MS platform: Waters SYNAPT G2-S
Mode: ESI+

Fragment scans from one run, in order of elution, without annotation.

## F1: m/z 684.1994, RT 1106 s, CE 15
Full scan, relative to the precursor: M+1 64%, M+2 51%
(147.0657 24)
(207.0328 31)
(221.0846 34)
(266.9989 27)
(281.0518 22)
(324.9850 15)
(341.0171 100)
(342.0171 29)
(343.0146 22)
(355.0690 36)
(429.0871 41)
(430.0881 19)
(431.0856 15)
(684.1977 16)

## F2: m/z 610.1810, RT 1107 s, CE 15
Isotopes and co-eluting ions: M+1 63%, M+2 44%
(147.0661 22)
(149.0446 9)
(221.0846 62)
(222.0866 12)
(266.9981 71)
(267.9987 16)
(268.9945 10)
(281.0512 48)
(283.0494 13)
(326.9645 12)
(355.0682 100)
(356.0699 34)
(357.0685 20)
(400.9819 24)

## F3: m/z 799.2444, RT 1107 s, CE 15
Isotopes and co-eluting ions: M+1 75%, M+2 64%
(163.1253 27)
(184.0704 8)
(191.1044 5)
(213.1040 5)
(220.1097 6)
(230.2744 100)
(318.7183 7)
(510.4590 7)
(523.4742 5)
(524.6176 7)
(613.4890 5)
(755.7922 5)
(772.6392 10)
(793.6382 6)

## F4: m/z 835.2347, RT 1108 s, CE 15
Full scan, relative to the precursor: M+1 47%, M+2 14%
(209.0297 27)
(221.0841 61)
(266.9966 33)
(281.0510 100)
(282.0499 55)
(283.0474 48)
(341.0174 27)
(343.0136 39)
(355.0692 96)
(356.0699 58)
(357.0669 87)
(358.0616 26)
(417.0336 34)
(835.2363 32)

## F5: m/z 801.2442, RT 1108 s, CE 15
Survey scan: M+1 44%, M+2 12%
(105.9089 100)
(105.9390 31)
(184.0753 28)
(185.0753 36)
(221.0891 30)
(227.1273 20)
(283.0480 19)
(310.2503 44)
(342.0133 19)
(381.1324 19)
(383.3914 19)
(500.9920 23)
(776.6782 24)
(786.2088 28)

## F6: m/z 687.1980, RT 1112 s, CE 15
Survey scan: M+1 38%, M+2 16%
(147.0669 30)
(207.0317 40)
(208.0307 27)
(209.0297 31)
(221.0837 53)
(281.0521 24)
(341.0175 77)
(342.0186 57)
(343.0143 100)
(344.0172 39)
(355.0683 34)
(357.0670 25)
(429.0893 35)
(431.0837 61)

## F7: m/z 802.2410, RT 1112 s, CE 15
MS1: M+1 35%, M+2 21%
(115.0867 62)
(131.8955 60)
(147.1203 100)
(163.0956 60)
(199.1726 69)
(222.7829 79)
(227.1985 58)
(375.7146 64)
(575.4918 94)
(702.4682 75)
(721.4940 58)
(784.1315 64)
(786.5399 79)
(789.3796 60)

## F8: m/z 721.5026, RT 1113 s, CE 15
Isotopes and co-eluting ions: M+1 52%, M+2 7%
(100.8525 100)
(109.0998 40)
(367.0994 36)
(369.1147 52)
(381.3770 35)
(410.4057 33)
(421.8610 56)
(424.3763 38)
(426.3490 55)
(459.1518 35)
(482.9388 71)
(525.2287 36)
(704.6505 35)
(721.4963 36)

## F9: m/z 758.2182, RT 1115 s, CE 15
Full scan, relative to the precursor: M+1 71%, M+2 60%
(147.0656 28)
(207.0329 18)
(221.0843 32)
(281.0505 100)
(282.0509 29)
(283.0486 16)
(326.9653 16)
(341.0165 45)
(342.0178 15)
(355.0685 20)
(415.0353 16)
(429.0875 17)
(503.1068 14)
(758.2192 21)

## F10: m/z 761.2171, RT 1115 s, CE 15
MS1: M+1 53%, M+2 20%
(147.0649 25)
(207.0321 20)
(221.0850 33)
(222.0853 20)
(281.0507 100)
(282.0513 62)
(283.0485 80)
(328.9640 23)
(341.0157 48)
(342.0163 38)
(343.0138 58)
(417.0345 26)
(505.1024 20)
(761.2170 27)

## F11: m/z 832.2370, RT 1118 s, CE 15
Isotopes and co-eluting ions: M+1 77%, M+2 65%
(147.0664 13)
(207.0323 18)
(221.0845 43)
(266.9988 23)
(281.0504 70)
(282.0531 14)
(326.9650 11)
(341.0165 22)
(355.0690 100)
(356.0650 11)
(356.0720 17)
(357.0669 13)
(415.0336 10)
(832.2312 12)

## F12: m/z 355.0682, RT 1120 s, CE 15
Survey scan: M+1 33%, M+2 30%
(123.0480 38)
(131.0846 47)
(140.1038 42)
(148.1204 50)
(162.1246 43)
(222.9354 41)
(250.9664 66)
(258.2441 44)
(266.9965 100)
(269.0042 41)
(295.9393 41)
(324.9866 60)
(325.9822 38)
(339.1836 60)

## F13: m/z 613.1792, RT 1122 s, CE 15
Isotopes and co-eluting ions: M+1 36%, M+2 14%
(221.0871 22)
(266.9963 46)
(268.0010 37)
(268.9971 52)
(281.0511 56)
(282.0514 22)
(283.0481 44)
(284.0512 37)
(355.0692 44)
(356.0665 33)
(357.0667 100)
(357.0742 26)
(402.9777 32)
(403.9839 32)

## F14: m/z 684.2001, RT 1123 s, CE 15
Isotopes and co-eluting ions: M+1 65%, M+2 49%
(147.0656 17)
(207.0321 31)
(221.0842 37)
(266.9989 28)
(281.0502 23)
(324.9858 11)
(341.0170 100)
(342.0176 27)
(343.0149 19)
(355.0697 32)
(400.9834 11)
(429.0872 40)
(430.0909 12)
(684.1998 10)

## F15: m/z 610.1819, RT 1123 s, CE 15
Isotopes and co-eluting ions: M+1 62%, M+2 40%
(147.0660 17)
(221.0842 49)
(266.9988 71)
(268.9954 10)
(281.0499 56)
(282.0508 18)
(283.0488 9)
(326.9668 13)
(355.0690 100)
(356.0708 48)
(357.0658 25)
(400.9831 24)
(415.0343 11)
(610.1837 12)

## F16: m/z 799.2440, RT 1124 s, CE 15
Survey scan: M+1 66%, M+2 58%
(118.8810 26)
(133.0885 5)
(147.0704 4)
(149.0249 6)
(242.2878 7)
(282.0520 4)
(322.7127 6)
(371.2335 6)
(382.9641 100)
(383.4549 58)
(395.0075 4)
(414.1941 6)
(652.4109 4)
(772.7226 5)

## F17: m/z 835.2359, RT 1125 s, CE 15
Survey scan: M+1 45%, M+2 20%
(221.0840 62)
(222.0856 36)
(267.0008 34)
(268.9951 28)
(281.0522 74)
(282.0480 24)
(283.0473 26)
(341.0131 30)
(355.0636 22)
(355.0704 69)
(356.0692 100)
(357.0693 77)
(358.0673 32)
(402.9833 26)

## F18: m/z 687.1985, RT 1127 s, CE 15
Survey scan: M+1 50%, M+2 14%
(221.0836 72)
(223.0818 27)
(266.9980 29)
(267.9995 24)
(283.0487 35)
(341.0145 82)
(342.0141 21)
(343.0146 100)
(343.0221 34)
(344.0167 44)
(357.0647 22)
(431.0855 58)
(432.0838 28)
(687.2052 25)

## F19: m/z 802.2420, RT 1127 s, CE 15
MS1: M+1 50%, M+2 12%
(105.0695 55)
(175.1497 60)
(184.0744 75)
(223.0798 60)
(358.0711 62)
(392.7478 75)
(401.1188 100)
(428.7146 57)
(510.4137 68)
(519.1617 57)
(523.4710 94)
(711.0295 87)
(742.3543 57)
(778.9927 70)

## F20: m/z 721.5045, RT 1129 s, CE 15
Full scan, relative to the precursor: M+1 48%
(114.8985 75)
(128.1061 63)
(139.9134 61)
(213.8450 47)
(284.2663 49)
(354.3397 51)
(410.3528 67)
(430.6742 51)
(444.3321 100)
(503.3354 46)
(509.4783 53)
(560.6481 61)
(583.3386 46)
(695.5922 54)

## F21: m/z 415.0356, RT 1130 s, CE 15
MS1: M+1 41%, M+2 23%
(146.0973 4)
(147.0645 4)
(147.1041 5)
(319.6852 4)
(326.9645 100)
(327.9648 19)
(328.9590 4)
(340.6919 4)
(345.9731 6)
(370.9348 6)
(384.9518 15)
(386.9696 4)
(400.9828 15)
(415.0335 13)

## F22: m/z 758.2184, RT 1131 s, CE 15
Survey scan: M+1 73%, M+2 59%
(147.0659 20)
(207.0323 19)
(221.0845 25)
(266.9990 14)
(281.0505 100)
(282.0506 20)
(283.0482 14)
(326.9660 16)
(341.0175 39)
(342.0182 14)
(355.0698 18)
(415.0348 18)
(429.0885 16)
(758.2174 13)

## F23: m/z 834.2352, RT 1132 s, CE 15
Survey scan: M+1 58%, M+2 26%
(147.0664 20)
(221.0841 51)
(222.0849 21)
(266.9978 31)
(281.0508 89)
(282.0512 30)
(283.0489 30)
(341.0149 33)
(355.0694 100)
(356.0628 30)
(356.0725 30)
(357.0646 53)
(400.9803 17)
(834.2333 33)

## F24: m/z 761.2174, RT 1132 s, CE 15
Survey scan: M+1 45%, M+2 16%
(147.0660 33)
(207.0330 38)
(221.0854 44)
(281.0506 100)
(282.0514 72)
(283.0474 81)
(284.0489 23)
(326.9663 22)
(328.9608 21)
(341.0165 40)
(342.0170 34)
(343.0159 44)
(431.0843 26)
(505.1063 19)

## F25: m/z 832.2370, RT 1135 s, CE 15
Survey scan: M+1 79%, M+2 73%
(147.0660 19)
(207.0328 18)
(221.0840 45)
(266.9978 33)
(281.0511 78)
(282.0504 19)
(326.9656 11)
(341.0167 29)
(355.0683 100)
(356.0697 33)
(357.0670 13)
(400.9845 9)
(415.0376 9)
(832.2324 16)

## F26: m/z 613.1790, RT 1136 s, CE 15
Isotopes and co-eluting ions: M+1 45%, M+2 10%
(147.0654 41)
(221.0833 33)
(222.0850 29)
(223.0817 29)
(267.9958 19)
(268.9975 57)
(281.0510 27)
(282.0486 26)
(283.0474 18)
(355.0668 46)
(356.0715 39)
(357.0669 100)
(358.0670 37)
(402.9856 26)

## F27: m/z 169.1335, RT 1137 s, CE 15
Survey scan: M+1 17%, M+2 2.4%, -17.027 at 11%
(110.0947 37)
(121.0754 28)
(133.0735 38)
(141.0622 44)
(145.0918 100)
(155.0583 56)
(169.1332 26)

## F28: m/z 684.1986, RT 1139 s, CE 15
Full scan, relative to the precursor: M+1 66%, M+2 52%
(147.0658 20)
(207.0311 23)
(221.0841 37)
(266.9977 30)
(281.0498 23)
(324.9856 13)
(341.0164 100)
(342.0172 30)
(343.0145 19)
(355.0681 32)
(400.9832 14)
(429.0865 43)
(430.0893 16)
(684.2001 17)

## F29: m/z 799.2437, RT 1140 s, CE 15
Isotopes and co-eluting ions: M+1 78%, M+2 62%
(207.0324 70)
(403.8921 72)
(415.9830 64)
(424.6664 87)
(472.3651 70)
(480.6717 68)
(483.5411 74)
(495.2307 64)
(524.4815 83)
(573.6049 66)
(629.3250 100)
(698.0510 68)
(741.8394 70)
(772.6382 83)

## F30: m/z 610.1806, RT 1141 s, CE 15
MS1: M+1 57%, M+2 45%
(147.0661 17)
(221.0837 57)
(222.0853 17)
(250.9682 10)
(266.9982 59)
(267.9947 10)
(268.0013 13)
(281.0496 44)
(282.0514 21)
(326.9654 13)
(355.0683 100)
(356.0689 40)
(357.0641 22)
(400.9832 29)

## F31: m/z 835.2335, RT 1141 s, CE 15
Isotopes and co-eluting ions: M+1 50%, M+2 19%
(147.0678 17)
(207.0291 22)
(221.0850 63)
(222.0854 27)
(223.0809 19)
(266.9976 43)
(281.0488 100)
(282.0532 18)
(283.0460 56)
(326.9669 25)
(343.0130 33)
(355.0675 64)
(356.0683 74)
(357.0656 90)

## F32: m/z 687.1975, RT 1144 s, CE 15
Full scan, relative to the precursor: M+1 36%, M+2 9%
(147.0655 42)
(207.0333 45)
(221.0854 61)
(281.0508 30)
(283.0476 48)
(341.0167 55)
(342.0162 59)
(343.0125 66)
(343.0208 53)
(344.0137 30)
(357.0651 41)
(430.0901 46)
(431.0859 100)
(687.2017 30)

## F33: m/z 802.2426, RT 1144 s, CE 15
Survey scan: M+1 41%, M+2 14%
(222.0850 57)
(249.0806 59)
(252.1471 79)
(262.7521 65)
(309.1488 60)
(318.7182 81)
(364.3651 47)
(456.0697 82)
(535.2924 60)
(564.3293 66)
(637.1317 100)
(660.5026 66)
(748.5610 47)
(751.8702 51)

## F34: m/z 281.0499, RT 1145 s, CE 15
(136.1156 25)
(146.0945 22)
(160.0865 22)
(178.9637 28)
(220.1707 23)
(222.9350 38)
(248.9884 45)
(250.9668 100)
(263.2139 28)
(265.0184 34)
(265.2189 29)
(266.9918 23)
(266.9999 31)
(268.9750 20)

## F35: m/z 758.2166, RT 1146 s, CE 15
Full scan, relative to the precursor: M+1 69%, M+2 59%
(147.0655 22)
(207.0324 20)
(221.0841 26)
(266.9979 12)
(281.0504 100)
(282.0514 26)
(283.0489 13)
(326.9648 17)
(341.0166 47)
(342.0163 13)
(355.0688 21)
(415.0351 16)
(503.1032 16)
(758.2152 15)

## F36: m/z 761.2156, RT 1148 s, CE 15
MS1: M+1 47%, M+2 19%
(147.0669 25)
(149.0444 18)
(207.0320 20)
(221.0863 23)
(281.0509 100)
(282.0512 55)
(283.0482 62)
(284.0499 22)
(341.0169 40)
(342.0144 30)
(343.0146 40)
(357.0672 28)
(431.0848 18)
(761.2170 18)

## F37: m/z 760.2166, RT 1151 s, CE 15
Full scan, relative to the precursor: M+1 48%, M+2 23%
(147.0659 29)
(207.0315 23)
(221.0836 34)
(281.0501 100)
(282.0514 51)
(283.0432 17)
(283.0499 31)
(326.9633 14)
(341.0168 42)
(342.0153 23)
(343.0157 31)
(355.0704 20)
(356.0696 14)
(357.0679 14)

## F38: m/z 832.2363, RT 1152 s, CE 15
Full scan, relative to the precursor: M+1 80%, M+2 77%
(147.0653 21)
(207.0321 17)
(221.0839 52)
(266.9993 31)
(281.0506 64)
(282.0515 23)
(326.9628 11)
(341.0119 10)
(341.0197 17)
(355.0684 100)
(356.0681 44)
(357.0655 16)
(415.0335 11)
(832.2341 13)

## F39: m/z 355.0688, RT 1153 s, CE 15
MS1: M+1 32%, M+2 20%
(115.0660 32)
(185.0013 100)
(207.9948 8)
(239.0691 16)
(250.9638 16)
(266.9964 37)
(268.0004 9)
(268.9906 9)
(324.9819 13)
(324.9900 16)
(326.9644 10)
(338.1687 9)
(339.1857 10)
(341.0180 17)

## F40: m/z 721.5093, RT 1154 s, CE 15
(269.2477 58)
(285.2763 56)
(290.1137 63)
(339.2968 48)
(371.3045 67)
(433.3136 53)
(455.2009 56)
(480.3500 60)
(590.0466 48)
(637.5050 51)
(686.9346 53)
(695.3146 63)
(705.4335 51)
(721.5130 100)

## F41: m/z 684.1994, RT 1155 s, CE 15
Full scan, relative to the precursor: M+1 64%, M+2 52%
(147.0661 26)
(207.0318 31)
(221.0844 42)
(266.9976 25)
(281.0516 24)
(341.0167 100)
(342.0180 26)
(343.0147 13)
(355.0688 41)
(356.0676 12)
(357.0676 10)
(400.9825 12)
(429.0870 45)
(684.2013 12)

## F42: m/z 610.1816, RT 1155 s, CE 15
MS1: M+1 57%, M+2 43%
(147.0650 25)
(221.0841 82)
(250.9658 11)
(266.9975 91)
(267.9987 20)
(281.0498 65)
(282.0503 12)
(326.9612 15)
(355.0678 100)
(356.0717 41)
(357.0630 19)
(400.9867 22)
(401.9837 18)
(402.9808 12)

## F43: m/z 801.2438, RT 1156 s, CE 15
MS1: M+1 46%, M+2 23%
(139.1206 60)
(175.0508 48)
(225.0695 100)
(264.2754 77)
(313.2671 55)
(492.4077 60)
(519.4080 52)
(589.1610 56)
(591.9575 60)
(624.3066 52)
(666.8941 61)
(752.5205 53)
(774.5272 73)
(774.6550 56)

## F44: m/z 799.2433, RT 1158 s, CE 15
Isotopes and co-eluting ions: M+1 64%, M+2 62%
(171.1369 54)
(208.1350 58)
(282.0471 38)
(314.7282 92)
(317.2041 43)
(355.0699 81)
(429.0830 44)
(505.2392 54)
(540.4935 35)
(552.5140 37)
(593.5620 65)
(771.6284 100)
(773.6451 41)
(784.9790 58)

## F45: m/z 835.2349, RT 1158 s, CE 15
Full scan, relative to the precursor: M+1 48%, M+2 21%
(221.0835 69)
(222.0851 35)
(223.0797 29)
(266.9981 54)
(268.9972 22)
(281.0492 71)
(282.0522 45)
(283.0479 70)
(341.0179 33)
(343.0162 27)
(355.0688 100)
(356.0643 42)
(356.0724 33)
(357.0685 88)

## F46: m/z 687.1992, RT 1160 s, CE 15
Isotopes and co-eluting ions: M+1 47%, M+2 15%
(147.0652 52)
(207.0327 54)
(209.0289 24)
(221.0857 25)
(266.9984 27)
(341.0169 89)
(342.0177 42)
(343.0148 100)
(356.0729 26)
(358.0650 26)
(431.0805 37)
(431.0920 33)
(432.0863 30)
(687.1987 25)

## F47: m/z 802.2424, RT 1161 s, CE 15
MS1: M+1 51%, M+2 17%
(198.8377 34)
(282.0590 41)
(339.3512 42)
(372.1590 41)
(389.1974 38)
(404.7720 39)
(421.3146 45)
(428.7300 38)
(516.2210 41)
(545.0300 100)
(589.5663 54)
(603.2782 45)
(636.9270 54)
(660.6190 35)

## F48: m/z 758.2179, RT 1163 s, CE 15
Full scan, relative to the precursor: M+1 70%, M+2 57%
(147.0658 24)
(207.0321 18)
(221.0837 26)
(266.9981 12)
(281.0507 100)
(282.0516 26)
(283.0475 12)
(326.9658 16)
(341.0170 40)
(342.0172 10)
(355.0684 19)
(415.0340 16)
(429.0883 19)
(503.1066 11)

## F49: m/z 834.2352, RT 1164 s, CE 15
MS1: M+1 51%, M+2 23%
(147.0664 33)
(207.0334 24)
(221.0840 44)
(266.9987 38)
(268.9954 17)
(281.0507 75)
(282.0504 48)
(283.0504 17)
(341.0153 21)
(355.0692 100)
(356.0689 67)
(357.0630 42)
(357.0711 33)
(834.2303 23)

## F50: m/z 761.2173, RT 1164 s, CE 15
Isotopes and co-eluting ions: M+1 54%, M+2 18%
(142.1646 28)
(147.0654 41)
(207.0328 22)
(221.0846 33)
(222.0883 18)
(281.0493 100)
(282.0514 63)
(283.0483 91)
(284.0456 18)
(326.9669 18)
(341.0180 32)
(342.0169 32)
(343.0116 25)
(761.2127 34)

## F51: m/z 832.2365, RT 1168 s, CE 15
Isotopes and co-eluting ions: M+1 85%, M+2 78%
(147.0656 20)
(207.0321 17)
(221.0847 48)
(266.9998 28)
(281.0510 76)
(282.0534 13)
(326.9645 10)
(341.0161 28)
(342.0171 11)
(355.0688 100)
(356.0695 38)
(357.0687 14)
(415.0347 14)
(832.2394 11)

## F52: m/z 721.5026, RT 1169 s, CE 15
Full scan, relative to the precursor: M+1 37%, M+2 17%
(173.1497 45)
(228.2043 42)
(327.0754 55)
(348.6752 45)
(365.6543 97)
(367.7024 47)
(422.2385 100)
(450.3516 55)
(510.4487 66)
(523.7712 58)
(552.3502 74)
(655.5275 44)
(704.3978 42)
(710.3969 69)

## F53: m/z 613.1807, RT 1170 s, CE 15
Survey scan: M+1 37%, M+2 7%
(221.0819 41)
(223.0835 39)
(266.9986 95)
(268.0008 62)
(269.0000 30)
(281.0518 69)
(282.0451 29)
(283.0477 56)
(355.0734 40)
(356.0609 30)
(357.0672 100)
(357.0740 31)
(358.0653 33)
(402.9807 54)

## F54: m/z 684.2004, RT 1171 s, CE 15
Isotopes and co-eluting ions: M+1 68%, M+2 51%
(147.0656 19)
(207.0325 41)
(221.0847 37)
(266.9988 26)
(281.0503 25)
(324.9845 20)
(341.0172 100)
(342.0193 28)
(343.0139 18)
(355.0686 33)
(400.9833 14)
(429.0881 55)
(430.0873 24)
(684.2028 12)

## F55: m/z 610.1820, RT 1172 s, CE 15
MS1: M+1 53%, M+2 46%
(147.0666 30)
(207.0305 15)
(221.0840 53)
(266.9994 81)
(267.9973 15)
(268.9978 17)
(281.0502 61)
(282.0505 22)
(326.9662 10)
(355.0699 100)
(356.0694 35)
(357.0635 18)
(357.0697 13)
(400.9843 30)

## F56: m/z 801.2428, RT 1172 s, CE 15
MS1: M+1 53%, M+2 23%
(114.8916 100)
(139.1220 81)
(199.1364 65)
(255.2285 77)
(296.8242 63)
(366.1012 55)
(454.6534 65)
(500.2922 79)
(520.6078 59)
(596.9470 57)
(665.2451 59)
(665.4210 87)
(693.3317 63)
(747.5309 59)

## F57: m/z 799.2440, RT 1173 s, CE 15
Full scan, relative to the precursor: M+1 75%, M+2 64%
(183.1561 36)
(222.1899 49)
(321.1387 37)
(383.3269 39)
(432.0945 100)
(459.1546 49)
(481.3748 61)
(525.4637 47)
(566.8604 37)
(602.5507 51)
(634.8445 43)
(678.9074 40)
(710.5063 46)
(793.5102 45)

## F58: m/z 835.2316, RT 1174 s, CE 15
(114.0396 55)
(147.0670 31)
(207.0300 31)
(221.0833 79)
(267.0002 53)
(268.9935 29)
(281.0500 81)
(282.0498 39)
(283.0493 49)
(326.9658 32)
(342.0194 34)
(355.0703 68)
(356.0680 74)
(357.0679 100)

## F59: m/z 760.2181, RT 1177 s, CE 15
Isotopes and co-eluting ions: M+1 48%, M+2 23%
(147.0666 13)
(149.0464 12)
(207.0315 17)
(221.0845 15)
(281.0502 100)
(282.0507 47)
(283.0443 19)
(283.0507 27)
(341.0154 37)
(342.0182 28)
(343.0142 22)
(355.0689 17)
(416.0345 15)
(760.2260 21)

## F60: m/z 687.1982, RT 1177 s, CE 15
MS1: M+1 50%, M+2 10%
(147.0657 28)
(207.0312 30)
(209.0274 24)
(221.0848 41)
(281.0498 36)
(341.0170 65)
(342.0197 41)
(343.0158 100)
(344.0172 32)
(355.0720 28)
(356.0765 25)
(357.0656 32)
(429.0881 25)
(431.0860 43)

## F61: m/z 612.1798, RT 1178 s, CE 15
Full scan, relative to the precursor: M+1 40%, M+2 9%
(221.0849 51)
(223.0884 32)
(266.9994 83)
(267.9969 59)
(268.0046 28)
(281.0511 87)
(283.0502 31)
(355.0673 70)
(355.0759 34)
(356.0704 65)
(357.0650 100)
(357.0766 35)
(358.0638 26)
(401.9819 28)

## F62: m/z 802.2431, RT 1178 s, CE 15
(152.0791 84)
(177.1132 50)
(244.7876 52)
(376.6709 66)
(402.8330 66)
(464.3766 77)
(497.7884 98)
(522.0825 57)
(537.4755 100)
(600.5081 55)
(749.4974 80)
(776.5422 93)
(777.4562 55)
(787.5314 66)

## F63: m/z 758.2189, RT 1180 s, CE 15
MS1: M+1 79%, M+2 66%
(147.0661 20)
(207.0322 17)
(221.0841 33)
(281.0506 100)
(282.0518 26)
(283.0504 8)
(326.9654 13)
(341.0176 39)
(342.0181 16)
(343.0153 8)
(355.0691 15)
(415.0344 15)
(429.0862 14)
(758.2202 14)

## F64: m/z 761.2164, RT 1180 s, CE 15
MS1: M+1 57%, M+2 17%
(207.0327 21)
(208.0307 15)
(221.0848 17)
(223.0810 14)
(281.0503 100)
(282.0499 63)
(283.0479 59)
(284.0453 19)
(341.0162 27)
(342.0183 19)
(343.0086 15)
(343.0180 16)
(357.0701 17)
(431.0820 14)

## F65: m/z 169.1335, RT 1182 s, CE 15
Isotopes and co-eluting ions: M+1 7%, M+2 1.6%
(110.0981 40)
(113.0755 38)
(153.1086 100)
(153.1376 36)
(169.1335 47)

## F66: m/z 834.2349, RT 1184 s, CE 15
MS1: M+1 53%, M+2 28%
(147.0666 19)
(207.0317 25)
(221.0836 42)
(266.9988 41)
(281.0526 49)
(282.0511 52)
(283.0474 17)
(341.0139 19)
(342.0150 19)
(355.0680 100)
(356.0698 66)
(357.0661 48)
(410.9712 21)
(834.2329 33)

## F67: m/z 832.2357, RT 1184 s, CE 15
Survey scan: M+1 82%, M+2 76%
(147.0644 20)
(207.0325 15)
(221.0837 30)
(221.0888 10)
(266.9986 34)
(281.0496 59)
(282.0508 18)
(326.9656 9)
(341.0151 27)
(355.0683 100)
(356.0706 25)
(400.9799 11)
(429.0866 11)
(832.2321 17)

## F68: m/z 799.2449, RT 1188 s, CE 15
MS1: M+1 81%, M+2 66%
(190.9678 69)
(213.7966 54)
(281.9175 50)
(295.2816 55)
(344.2776 46)
(396.3874 100)
(517.1835 52)
(529.7790 61)
(642.6874 74)
(645.3165 46)
(703.9950 88)
(731.4929 88)
(748.3799 49)
(775.0994 46)

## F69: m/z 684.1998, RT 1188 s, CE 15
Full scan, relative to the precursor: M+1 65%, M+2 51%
(147.0653 12)
(207.0323 32)
(221.0840 29)
(266.9977 25)
(281.0502 27)
(324.9847 12)
(341.0175 100)
(342.0183 33)
(343.0141 17)
(355.0691 40)
(429.0881 49)
(430.0877 23)
(431.0871 11)
(684.2001 11)

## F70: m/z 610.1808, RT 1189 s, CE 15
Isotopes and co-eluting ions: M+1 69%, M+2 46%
(147.0658 29)
(221.0850 53)
(266.9978 89)
(267.9984 30)
(268.9952 12)
(281.0513 70)
(282.0500 17)
(283.0486 15)
(326.9654 14)
(355.0688 100)
(356.0700 31)
(357.0661 48)
(400.9832 24)
(401.9827 13)

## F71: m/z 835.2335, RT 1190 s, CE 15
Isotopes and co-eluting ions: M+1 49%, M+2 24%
(147.0648 21)
(221.0810 37)
(223.0813 18)
(267.9983 17)
(268.9963 35)
(281.0497 86)
(282.0509 45)
(283.0483 36)
(342.0129 20)
(355.0684 100)
(356.0681 55)
(357.0658 76)
(358.0649 21)
(401.9826 18)

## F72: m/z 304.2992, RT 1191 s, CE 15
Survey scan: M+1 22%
(100.8728 5)
(122.0979 5)
(132.8834 4)
(137.1087 5)
(173.0964 5)
(187.1409 7)
(212.2375 83)
(213.2396 25)
(241.9521 4)
(250.9695 5)
(258.9883 5)
(266.9956 10)
(295.8782 6)
(304.2966 100)

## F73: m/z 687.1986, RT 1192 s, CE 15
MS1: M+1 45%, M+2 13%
(147.0668 28)
(207.0322 34)
(209.0277 24)
(221.0841 45)
(266.9976 40)
(341.0103 23)
(341.0183 58)
(342.0141 38)
(343.0148 100)
(344.0181 27)
(357.0697 51)
(431.0875 71)
(432.0826 27)
(687.2034 31)

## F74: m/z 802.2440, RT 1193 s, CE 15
(109.0771 48)
(153.1311 100)
(188.1683 71)
(247.2046 50)
(266.9969 52)
(307.9004 53)
(336.6902 55)
(434.2048 50)
(550.5427 60)
(575.7015 59)
(586.4382 52)
(726.8553 74)
(745.0106 47)
(767.3284 79)

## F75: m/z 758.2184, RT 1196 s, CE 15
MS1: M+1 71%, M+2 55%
(147.0658 24)
(207.0318 17)
(221.0851 28)
(266.9981 12)
(281.0506 100)
(282.0508 32)
(326.9650 21)
(341.0175 44)
(342.0194 11)
(355.0661 17)
(415.0350 16)
(429.0867 16)
(503.1057 15)
(758.2167 16)

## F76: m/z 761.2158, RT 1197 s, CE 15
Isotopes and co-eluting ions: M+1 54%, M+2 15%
(147.0649 33)
(207.0303 20)
(221.0854 44)
(266.9972 17)
(281.0504 100)
(282.0496 30)
(282.0554 31)
(283.0463 63)
(283.0545 23)
(284.0489 21)
(342.0159 30)
(343.0122 36)
(355.0679 17)
(506.1013 17)

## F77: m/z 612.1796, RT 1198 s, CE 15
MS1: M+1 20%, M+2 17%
(147.0666 55)
(221.0857 41)
(223.0808 40)
(266.9978 95)
(268.0014 60)
(268.9959 74)
(281.0508 87)
(282.0504 63)
(355.0700 67)
(356.0640 53)
(356.0741 64)
(357.0641 100)
(357.0740 26)
(400.9873 29)

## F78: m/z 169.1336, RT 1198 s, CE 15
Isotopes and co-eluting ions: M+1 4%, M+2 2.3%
(111.0554 37)
(111.0962 100)
(157.3944 59)
(169.1299 67)

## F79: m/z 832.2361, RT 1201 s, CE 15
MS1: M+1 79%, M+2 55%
(147.0641 10)
(207.0326 15)
(221.0849 41)
(266.9994 34)
(281.0517 71)
(282.0506 15)
(326.9662 10)
(341.0171 27)
(355.0701 100)
(356.0696 32)
(357.0679 26)
(415.0366 13)
(429.0890 11)
(832.2397 14)

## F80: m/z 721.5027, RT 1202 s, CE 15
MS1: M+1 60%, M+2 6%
(112.8937 41)
(121.9917 50)
(225.1868 42)
(236.1526 53)
(281.0472 42)
(288.2469 100)
(429.0923 47)
(481.7152 39)
(680.5861 43)
(683.9841 51)
(690.0318 46)
(694.5995 47)
(721.4936 46)
(721.5061 59)

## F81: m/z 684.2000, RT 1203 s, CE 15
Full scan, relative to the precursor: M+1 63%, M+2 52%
(147.0657 19)
(207.0323 35)
(221.0846 37)
(266.9985 29)
(281.0508 27)
(324.9845 15)
(341.0172 100)
(342.0172 32)
(343.0138 16)
(355.0682 30)
(356.0696 15)
(429.0869 52)
(430.0876 25)
(431.0844 13)

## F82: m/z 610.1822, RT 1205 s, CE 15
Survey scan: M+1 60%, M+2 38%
(147.0664 28)
(149.0453 11)
(221.0836 45)
(222.0865 10)
(266.9991 65)
(268.0004 16)
(268.9965 15)
(281.0517 56)
(282.0535 12)
(355.0690 100)
(356.0675 27)
(357.0681 23)
(400.9818 19)
(401.9838 9)

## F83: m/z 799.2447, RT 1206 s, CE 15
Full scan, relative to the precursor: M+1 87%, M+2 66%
(227.1983 63)
(322.1277 74)
(387.1039 63)
(397.4016 100)
(515.0849 74)
(523.4666 68)
(524.4767 61)
(538.4887 55)
(551.5041 74)
(593.5464 63)
(624.5186 58)
(646.5015 55)
(741.3456 87)
(783.1093 68)

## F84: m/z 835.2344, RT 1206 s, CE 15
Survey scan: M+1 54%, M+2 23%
(147.0650 28)
(207.0307 31)
(221.0829 82)
(223.0859 37)
(281.0517 100)
(282.0540 29)
(283.0440 23)
(283.0518 34)
(327.9658 21)
(341.0157 37)
(355.0614 32)
(355.0725 90)
(356.0702 43)
(357.0656 97)

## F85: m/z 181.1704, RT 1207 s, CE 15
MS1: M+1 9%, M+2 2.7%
(122.9801 10)
(125.1069 29)
(148.0994 13)
(151.1231 27)
(152.1302 7)
(165.1374 85)
(166.0799 9)
(166.1466 27)
(178.0487 9)
(181.1673 100)

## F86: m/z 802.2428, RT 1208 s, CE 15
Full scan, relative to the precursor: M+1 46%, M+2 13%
(123.1187 46)
(278.8374 52)
(367.0302 42)
(414.1970 53)
(607.6467 100)
(619.3749 65)
(626.8130 47)
(629.5742 34)
(687.4313 37)
(711.6862 36)
(732.2234 40)
(782.3083 52)
(786.5931 47)
(788.1967 70)

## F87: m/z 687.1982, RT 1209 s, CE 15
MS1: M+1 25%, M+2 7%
(202.0861 18)
(207.0327 53)
(208.0347 22)
(221.0839 47)
(281.0526 30)
(341.0131 32)
(341.0204 24)
(342.0158 43)
(343.0157 100)
(344.0131 29)
(402.9825 17)
(429.0907 35)
(430.0826 26)
(431.0879 54)

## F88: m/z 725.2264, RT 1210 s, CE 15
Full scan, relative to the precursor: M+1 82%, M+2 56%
(112.8985 100)
(147.0648 69)
(177.9930 73)
(267.2158 44)
(294.3171 37)
(308.2442 37)
(316.3291 33)
(358.6831 33)
(413.2925 44)
(424.9763 40)
(469.3551 39)
(627.4567 44)
(630.3435 45)
(707.0428 42)

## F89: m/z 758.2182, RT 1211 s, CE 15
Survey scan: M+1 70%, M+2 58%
(147.0658 25)
(207.0317 29)
(221.0841 28)
(266.9999 12)
(281.0506 100)
(282.0509 26)
(283.0486 13)
(326.9643 20)
(341.0163 50)
(342.0186 14)
(355.0689 17)
(415.0350 16)
(429.0869 13)
(758.2188 17)

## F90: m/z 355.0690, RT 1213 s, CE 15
(161.0617 37)
(161.1365 64)
(189.1405 34)
(190.1246 31)
(250.9684 100)
(251.9668 37)
(252.9706 46)
(266.9985 98)
(267.9980 72)
(268.9733 47)
(268.9979 49)
(327.0140 36)
(340.1908 85)
(349.6827 45)

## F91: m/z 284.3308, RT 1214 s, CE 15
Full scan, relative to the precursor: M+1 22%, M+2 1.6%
(121.0043 14)
(161.1308 8)
(194.9555 7)
(222.9381 8)
(242.0671 6)
(250.9665 36)
(251.9717 12)
(252.9459 13)
(252.9516 9)
(252.9627 10)
(258.1260 8)
(267.0002 10)
(268.9917 7)
(284.3291 100)
